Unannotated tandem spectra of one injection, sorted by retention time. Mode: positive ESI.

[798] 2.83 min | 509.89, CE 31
{454.42,999; 458.79,887; 205.02,316; 177.12,241; 333.08,162; 501.02,78; 449.32,68; 450.21,50; 455.41,38; 495.48,33; 493.42,32; 334.14,28; 225.29,25; 206.15,25; 178.10,24; 494.58,23; 462.05,22; 274.88,21}

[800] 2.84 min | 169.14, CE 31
{151.12,999; 150.17,379; 141.17,32; 123.15,20}

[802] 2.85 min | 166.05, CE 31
{149.05,999; 120.11,770; 138.13,549; 132.99,407; 148.23,178; 137.10,126; 123.09,120; 134.00,112; 146.98,107; 134.98,100; 121.07,60; 119.08,52; 132.03,37; 124.15,36; 136.02,36; 109.05,32; 105.01,25; 139.14,25}

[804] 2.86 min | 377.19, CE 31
{243.11,999; 359.14,141; 244.12,121; 360.17,29}

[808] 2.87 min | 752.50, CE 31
{740.67,999; 739.52,894; 736.57,880; 377.21,843; 669.90,642; 700.78,589; 664.36,481; 672.54,429; 568.87,415; 743.69,403; 706.63,394; 729.81,394; 638.29,341; 624.89,336; 675.81,320; 593.48,316; 646.55,309; 691.09,299; 746.41,299; 619.33,297; 738.25,291; 431.21,290; 573.88,259; 715.08,258; 685.19,258; 679.60,254; 637.15,249; 725.50,249}

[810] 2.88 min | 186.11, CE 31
{169.01,999; 167.09,519; 168.22,498; 110.09,476; 123.13,245; 170.03,177; 151.14,124; 157.14,98; 140.11,94; 139.13,91; 126.15,78; 154.00,77; 141.09,53; 111.18,52; 143.08,50; 158.16,44; 149.17,42; 125.20,37; 153.06,31; 150.17,25; 156.11,24; 95.15,23; 104.10,22}

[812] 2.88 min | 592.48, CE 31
{559.30,999; 583.44,407; 531.37,292; 579.09,286; 245.02,200; 526.79,77; 483.90,69; 563.28,69; 560.22,66; 217.05,58; 579.87,56; 552.73,54; 416.24,53; 554.05,50; 555.03,45; 553.45,42; 546.23,38; 564.21,37; 359.10,35; 528.22,33; 544.75,32; 568.50,30; 572.98,24; 574.70,24; 181.04,23; 518.20,22; 500.19,22; 536.46,21}

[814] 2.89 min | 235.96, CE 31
{201.15,999; 218.99,329; 204.90,327; 218.14,152; 222.99,141; 217.14,95; 207.13,83; 179.10,72; 189.02,43; 104.12,42; 159.07,39; 191.11,32; 209.07,30; 192.27,29; 208.20,29; 86.23,28; 205.97,23; 178.09,23; 195.02,22; 193.15,21}

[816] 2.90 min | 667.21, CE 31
{593.36,999; 641.98,371; 598.94,270; 556.58,233; 618.54,218; 592.70,176; 531.53,136; 655.21,114; 656.24,72; 617.90,66; 333.13,64; 587.71,63; 642.81,57; 205.05,56; 636.15,55; 544.62,52; 555.96,51; 568.22,50; 608.95,38; 605.40,37; 550.51,36; 644.66,35; 418.85,29; 647.65,26; 637.04,25; 581.65,22; 588.42,22}

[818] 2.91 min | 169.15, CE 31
{151.14,999; 150.16,284; 141.14,20}

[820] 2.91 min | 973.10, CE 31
{946.59,999; 932.35,897; 943.20,508; 944.18,374; 950.10,360; 939.64,358; 947.37,334; 960.40,297; 928.64,294; 933.18,286; 962.09,281; 929.32,270; 919.45,216; 924.96,216; 925.94,200; 923.78,190; 938.64,188; 937.45,173; 957.46,170; 907.69,156; 945.29,151; 930.50,143; 958.64,142; 962.85,140; 952.09,139; 956.57,128; 959.54,119; 901.66,116}

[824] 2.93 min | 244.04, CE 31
{198.02,999; 226.90,102; 199.07,63}

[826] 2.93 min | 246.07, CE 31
{200.02,999; 199.23,117; 228.93,97; 200.98,60}

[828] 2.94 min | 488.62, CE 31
{243.99,999; 245.97,804; 245.10,191; 198.09,187; 200.08,160; 304.21,46; 316.11,46; 470.20,46; 428.03,25; 471.26,23; 469.26,21}

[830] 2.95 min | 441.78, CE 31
{246.08,999; 196.09,813; 244.01,324; 198.09,235; 150.10,190; 245.01,141; 197.20,111; 178.11,101; 152.14,54; 200.10,32; 151.13,27; 180.10,27; 397.22,21}

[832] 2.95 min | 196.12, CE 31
{178.02,999; 164.00,95; 150.20,65; 179.13,27}

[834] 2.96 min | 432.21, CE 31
{415.20,999}

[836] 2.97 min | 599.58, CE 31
{569.01,999; 568.40,687; 590.54,683; 586.19,594; 538.50,444; 245.05,321; 563.06,172; 493.12,140; 217.02,138; 416.29,117; 533.99,115; 561.99,76; 546.08,74; 528.09,68; 534.87,57; 181.14,55; 550.31,49; 500.16,49; 359.14,48; 450.37,44; 341.08,44; 575.67,43; 449.40,41; 319.27,41; 573.18,40; 529.31,39; 579.58,38; 580.41,38}

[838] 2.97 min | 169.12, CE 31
{151.10,999; 150.18,498; 141.12,32}

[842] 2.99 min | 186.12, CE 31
{169.02,999; 167.07,792; 110.11,476; 168.25,423; 123.11,226; 140.25,135; 139.12,131; 151.19,131; 156.96,115; 170.09,90; 154.07,68; 111.18,53; 149.23,51; 126.14,49; 141.19,43; 143.08,36; 153.14,35; 158.12,32; 125.11,29; 138.23,26; 109.25,26; 150.36,25; 155.09,24}

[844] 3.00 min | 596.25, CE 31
{564.32,999; 587.00,902; 563.66,805; 582.49,470; 534.92,403; 245.00,331; 569.04,255; 562.48,171; 583.25,169; 217.17,141; 568.40,130; 586.11,127; 558.20,126; 530.28,115; 416.18,105; 488.68,101; 567.20,87; 546.26,70; 528.13,68; 557.25,64; 500.20,60; 578.41,58; 518.17,52; 359.17,47; 181.12,42; 319.17,42; 576.57,40; 526.01,36}

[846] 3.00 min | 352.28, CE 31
{306.24,999; 173.09,239; 288.18,189; 307.19,178; 316.18,177; 334.18,113; 289.16,79; 253.20,67; 290.23,48; 317.20,42; 335.24,30; 271.26,30; 208.21,28; 174.08,24; 299.21,23}

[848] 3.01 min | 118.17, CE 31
{72.08,999; 100.13,29}

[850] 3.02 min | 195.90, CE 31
{163.95,999; 178.13,61; 177.14,57; 151.07,21}

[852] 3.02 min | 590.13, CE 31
{556.66,999; 556.03,839; 581.21,486; 577.08,471; 529.21,364; 245.11,261; 217.19,151; 480.94,113; 416.19,103; 563.37,87; 545.03,79; 528.08,78; 570.45,75; 546.22,73; 571.38,72; 567.15,70; 562.61,65; 524.42,64; 536.19,62; 535.25,53; 564.35,52; 561.63,52; 568.03,50; 359.30,47; 544.42,46; 566.38,43; 572.42,42; 525.20,40}

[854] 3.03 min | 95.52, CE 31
{67.06,999; 68.06,226; 79.27,182; 78.24,79; 63.14,78; 69.10,71; 77.20,25}

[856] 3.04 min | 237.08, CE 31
{195.03,999; 220.04,257; 178.07,201; 196.07,83; 221.12,25; 219.11,22}

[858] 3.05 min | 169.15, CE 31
{151.11,999; 150.16,495; 141.25,37; 123.21,25}

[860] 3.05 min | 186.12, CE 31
{167.07,999; 110.10,947; 169.05,906; 168.29,630; 123.12,207; 139.12,153; 157.18,144; 140.07,141; 151.10,141; 111.12,108; 126.15,100; 149.20,69; 125.09,65; 158.11,59; 170.11,52; 153.99,47; 141.06,46; 138.08,45; 116.12,45; 153.07,42; 143.06,41; 113.17,31; 108.96,28; 107.18,27; 121.18,27; 159.25,26; 85.18,25; 127.40,24}

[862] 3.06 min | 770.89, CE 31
{726.60,999; 693.21,358; 717.14,339; 693.85,258; 725.99,167; 724.36,149; 720.65,133; 608.32,100; 649.68,89; 684.05,50; 609.45,42; 718.02,39; 513.29,38; 699.60,38; 707.56,37; 758.59,36; 698.85,35; 664.24,34; 746.22,34; 729.31,32; 687.24,31; 631.47,27; 759.52,27; 749.27,25; 694.73,24; 599.74,24; 748.47,23; 452.21,22}

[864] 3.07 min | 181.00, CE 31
{148.96,999; 134.13,999; 133.13,651; 163.08,375; 135.11,258; 162.09,130; 152.06,81; 153.04,49; 164.05,48; 138.11,42; 121.16,30; 139.21,29; 132.05,28; 161.08,26; 123.11,25; 137.11,24; 151.07,20}

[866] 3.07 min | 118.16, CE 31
{72.08,999; 100.07,31}

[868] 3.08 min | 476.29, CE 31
{459.22,999}

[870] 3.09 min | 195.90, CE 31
{163.98,999; 177.15,149; 178.09,113; 162.97,72; 151.04,51; 154.14,40; 179.07,40; 149.11,35; 167.12,31; 133.11,30; 137.15,27; 153.09,26; 168.18,25; 89.13,25}

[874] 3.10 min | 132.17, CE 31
{86.11,999}

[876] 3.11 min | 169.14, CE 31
{151.11,999; 150.15,550; 141.21,39; 123.15,27; 137.08,20}

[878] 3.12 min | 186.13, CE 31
{169.05,999; 167.06,908; 110.10,688; 168.21,519; 123.11,249; 139.21,150; 151.07,141; 157.02,126; 140.16,116; 170.04,114; 109.38,77; 111.19,77; 126.00,75; 154.01,74; 158.10,59; 141.08,58; 149.11,57; 153.07,56; 143.07,53; 138.17,43; 125.19,40; 150.25,39; 155.04,26; 127.12,25; 159.06,24; 95.15,23; 142.19,21; 107.23,21}

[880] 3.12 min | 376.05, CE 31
{358.10,999; 340.12,20}

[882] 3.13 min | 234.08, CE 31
{217.21,999}

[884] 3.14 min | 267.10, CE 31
{225.05,999; 249.07,283; 208.05,269; 250.06,195; 207.06,48; 226.12,37}

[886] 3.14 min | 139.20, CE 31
{121.08,999; 139.22,725; 111.17,602; 81.08,73; 95.12,73; 112.13,68; 83.17,62; 110.30,60; 107.08,50; 93.23,29}

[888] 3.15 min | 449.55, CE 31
{312.12,999; 432.24,919; 431.21,851; 313.13,715; 311.16,681; 430.08,628; 418.13,355; 433.10,266; 330.17,251; 329.05,233; 440.81,232; 417.00,212; 439.34,173; 433.71,170; 284.73,163; 389.11,151; 406.71,150; 421.15,147; 393.25,143; 403.30,141; 422.15,139; 350.33,134; 427.99,124; 390.06,117; 384.93,103; 306.96,101; 402.26,99; 242.03,97}

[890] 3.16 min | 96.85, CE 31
{79.13,999; 69.04,767; 55.11,327; 67.17,81; 97.24,28; 88.23,27}

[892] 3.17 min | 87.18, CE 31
{69.08,999}

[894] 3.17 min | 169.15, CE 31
{151.12,999; 150.14,565; 141.20,48; 123.14,26; 137.05,24}

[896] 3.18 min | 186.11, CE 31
{169.05,999; 167.05,972; 110.07,708; 168.18,405; 123.06,197; 139.14,146; 156.98,142; 140.14,140; 126.11,112; 111.17,100; 149.16,98; 151.14,89; 170.15,87; 154.07,80; 158.21,78; 143.06,72; 153.09,70; 141.12,69; 130.14,64; 125.09,53; 142.09,44; 155.07,38; 109.18,33; 138.32,31; 127.13,30; 150.34,29; 186.24,26; 159.20,26}

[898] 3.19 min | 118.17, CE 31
{72.11,999; 100.07,27}

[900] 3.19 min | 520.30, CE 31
{503.15,999}

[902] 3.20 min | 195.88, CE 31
{163.94,999; 177.12,48; 178.10,44; 151.02,25; 181.63,21}

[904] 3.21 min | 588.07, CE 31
{562.90,999; 529.84,99; 564.78,29; 520.07,26}

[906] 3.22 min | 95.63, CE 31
{67.17,999; 69.18,207; 68.08,194; 76.23,116; 63.13,75}

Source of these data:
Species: Rattus norvegicus
Mass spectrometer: Thermo Q Exactive Orbitrap
Run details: method: positive mode, reversed phase C18-PFP; material: brain tissue; chromatography: Reversed phase; ACE Excel 2 C18-PFP (100 x 2.1mm, 2um)
Title: Cocaine administration and withdrawal
